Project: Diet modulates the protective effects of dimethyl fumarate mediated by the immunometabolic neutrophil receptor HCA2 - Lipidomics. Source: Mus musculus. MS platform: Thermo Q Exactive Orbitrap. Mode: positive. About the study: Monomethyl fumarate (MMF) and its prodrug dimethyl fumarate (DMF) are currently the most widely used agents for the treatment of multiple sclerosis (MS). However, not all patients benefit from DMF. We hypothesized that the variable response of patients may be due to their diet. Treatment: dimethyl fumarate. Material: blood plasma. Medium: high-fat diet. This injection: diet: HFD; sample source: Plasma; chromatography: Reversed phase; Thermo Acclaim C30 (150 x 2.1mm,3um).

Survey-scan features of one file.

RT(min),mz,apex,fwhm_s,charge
6.19,757.009,2.2e5,27,2
6.19,468.383,2.0e5,6,-
6.19,979.650,1.7e5,36,1
6.22,958.303,1.6e6,37,3
6.22,972.643,1.2e6,46,3
6.22,1001.993,9.7e5,48,3
6.22,1016.668,7.9e5,52,-
6.22,1018.009,7.1e5,27,3
6.22,756.254,4.6e5,35,2
6.22,745.248,3.4e5,51,2
6.22,776.579,3.1e5,13,1
6.22,934.957,3.1e5,36,-
6.22,993.321,2.5e5,52,3
6.22,979.317,2.4e5,36,-
6.22,1019.352,2.2e5,18,-
6.22,990.001,1.8e5,23,-
6.24,661.528,1.0e6,12,1
6.24,683.510,3.2e5,12,1
6.24,734.492,2.0e5,40,-
6.28,796.551,3.8e5,26,1
6.28,606.476,3.5e5,10,1
6.28,935.292,2.1e5,40,-
6.28,964.977,1.9e5,33,1
6.28,650.440,1.7e5,10,-
6.30,957.968,1.1e6,50,1
6.30,943.293,1.0e6,50,1
6.30,973.984,8.2e5,27,3
6.30,774.565,5.3e5,21,1
6.30,964.306,3.4e5,34,-
6.30,699.544,2.5e5,28,1
6.30,949.297,2.4e5,41,3
6.30,734.241,2.2e5,48,1
6.34,725.560,7.3e5,13,1
6.34,929.621,6.6e5,41,-
6.34,752.524,6.1e5,23,1
6.34,920.282,2.2e5,37,3
6.34,806.573,2.0e5,15,1
6.34,934.620,1.9e5,63,-
6.34,747.542,1.7e5,16,1
6.36,943.962,1.3e6,37,-
6.36,959.308,7.2e5,31,3
6.36,850.253,3.3e5,10,1
6.36,776.865,2.3e5,15,-
6.36,428.389,1.8e5,9,-
6.39,943.627,1.6e6,43,1
6.39,928.617,9.0e5,58,3
6.39,1138.758,8.8e5,9,1
6.39,1159.686,6.2e5,9,1
6.39,1143.712,5.1e5,9,1
6.39,686.183,4.9e5,11,1
6.39,852.555,2.2e5,16,1
6.41,1358.781,5.4e5,10,1
6.41,1380.763,3.2e5,9,1
6.41,1375.807,1.7e5,9,1
6.41,919.947,1.7e5,40,-
6.44,691.539,1.1e6,11,1
6.44,944.970,6.2e5,26,-
6.44,713.521,3.5e5,11,1
6.46,899.266,6.1e5,53,3
6.46,900.270,4.3e5,40,3
6.46,747.180,1.8e5,19,3
6.49,913.942,7.6e5,59,3
6.49,929.957,5.9e5,29,3
6.49,558.456,4.6e5,10,1
6.49,870.584,4.2e5,43,-
6.49,756.406,3.5e5,10,1
6.49,801.528,3.3e5,16,-
6.49,687.544,3.2e5,19,1
6.49,626.216,3.1e5,10,1
6.49,856.514,2.6e5,10,1
6.49,927.538,1.7e5,13,1
6.51,576.466,2.2e6,10,1
6.51,620.430,1.4e6,10,1
6.51,598.448,8.7e5,10,1
6.51,688.418,3.8e5,10,1
6.51,915.955,3.4e5,20,-
6.51,732.504,2.0e5,16,3
6.51,620.465,2.0e5,13,1
6.54,890.931,1.7e5,35,-
6.54,916.290,1.7e5,22,-
6.57,592.471,1.0e6,13,1
6.57,869.915,3.4e5,58,3
6.57,900.944,2.9e5,30,1
6.57,843.660,2.8e5,11,1
6.57,614.453,1.8e5,13,-
6.60,884.591,5.1e5,50,3
6.60,855.908,2.7e5,47,-
6.63,594.450,2.6e6,12,1
6.63,828.555,2.1e6,13,1
6.63,616.432,5.5e5,12,1
6.63,850.538,3.6e5,13,-
6.63,567.439,2.8e5,13,1
6.63,870.919,2.3e5,43,-
6.63,901.281,2.2e5,22,-
6.63,597.488,1.7e5,13,1
6.65,717.555,2.7e6,12,1
6.65,447.345,1.0e6,24,1
6.65,739.537,8.6e5,10,1
6.67,620.492,4.9e5,12,-
6.67,664.457,2.4e5,12,1
6.67,642.475,1.9e5,8,-
6.67,824.522,1.8e5,15,1
6.70,1261.765,3.3e5,10,1
6.70,588.437,2.5e5,17,1
6.74,469.329,2.6e6,9,1
6.74,566.455,1.5e6,15,1
6.74,878.571,8.3e5,12,1
6.74,750.506,3.6e5,19,-
6.74,485.303,2.4e5,9,-
6.74,1283.747,2.0e5,10,1
6.74,841.233,1.8e5,35,-
6.74,1045.716,1.8e5,21,2
6.74,835.904,1.8e5,21,3
6.76,728.523,2.3e6,14,1
6.76,693.528,2.5e5,12,1
6.79,832.513,7.8e5,13,1
6.82,806.887,5.3e5,19,-
6.82,802.594,3.7e5,23,1
6.82,821.897,3.0e5,18,-
6.82,821.228,2.7e5,16,1
6.82,647.504,2.5e5,14,1
6.82,1023.702,2.5e5,16,2
6.82,854.495,2.3e5,13,1
6.85,824.579,9.0e5,30,-
6.85,807.221,3.1e5,19,-
6.85,1001.689,2.7e5,17,2
6.88,623.503,4.8e5,14,-
6.88,817.642,4.3e5,12,1
6.88,979.674,3.1e5,17,1
6.88,900.557,2.5e5,17,1
6.88,840.898,2.5e5,37,-
6.88,621.489,2.3e5,20,1
6.91,772.549,6.7e6,16,1
6.91,794.530,1.7e6,14,1
6.91,765.513,1.1e6,12,1
6.91,512.467,6.4e5,14,1
6.91,469.365,4.9e5,14,1
6.91,833.500,3.3e5,8,-
6.91,901.488,3.1e5,10,1
6.91,638.452,3.0e5,12,1
6.91,713.499,2.4e5,14,-
6.91,969.475,2.4e5,12,-
6.91,905.514,2.4e5,12,1
6.91,657.532,2.0e5,14,-
6.91,755.485,1.9e5,10,-
6.95,800.519,3.1e6,17,1
6.95,868.507,6.2e5,12,1
6.95,791.876,4.2e5,17,3
6.95,808.587,2.8e5,12,-
6.95,1540.834,1.8e5,8,-
6.95,1536.882,1.7e5,10,-
6.99,822.563,5.7e5,28,1
6.99,1474.840,4.4e5,10,1
6.99,783.593,4.0e5,10,1
6.99,788.546,4.0e5,10,-
6.99,810.529,3.3e5,10,-
6.99,980.175,3.1e5,17,1
6.99,855.239,2.8e5,56,-
6.99,1496.823,2.6e5,18,-
6.99,1491.868,2.3e5,16,1
6.99,480.277,1.8e5,8,-
7.01,1210.812,3.4e6,11,1
7.01,608.464,3.2e6,13,1
7.01,1215.767,2.4e6,8,1
7.01,521.380,1.3e6,11,-
7.01,1231.741,1.2e6,8,1
7.01,630.446,9.6e5,13,-
7.01,777.200,7.0e5,15,-
7.01,777.870,6.1e5,19,-
7.01,748.548,6.0e5,16,-
7.01,957.660,4.6e5,10,2
7.01,1252.835,3.7e5,6,-
7.01,754.187,2.1e5,8,-
7.01,689.495,1.9e5,16,-
7.05,1394.775,8.4e6,11,1
7.05,1389.820,5.9e6,11,1
7.05,678.506,3.4e6,13,1
7.05,1416.756,1.7e6,13,1
7.05,944.538,1.0e6,14,1
7.05,719.873,8.1e5,8,2
7.05,599.502,7.9e5,11,1
7.05,762.527,7.2e5,16,3
7.05,700.488,6.6e5,13,-
7.05,1484.743,6.5e5,14,1
7.05,516.425,5.2e5,8,-
7.05,1354.782,5.0e5,11,-
7.05,1417.258,4.9e5,8,-
7.05,1406.266,3.7e5,11,-
7.05,1474.715,2.8e5,11,-
7.05,973.982,2.4e5,18,-
7.05,863.600,2.3e5,10,-
7.05,840.564,2.1e5,60,-
7.05,770.530,2.1e5,16,1
7.05,1012.527,1.9e5,11,-
7.05,1002.652,1.7e5,16,-
7.08,705.552,6.2e6,12,1
7.08,727.535,1.7e6,12,-
7.08,820.545,7.9e5,19,1
7.08,842.509,6.1e5,16,1
7.08,892.524,5.1e5,14,1
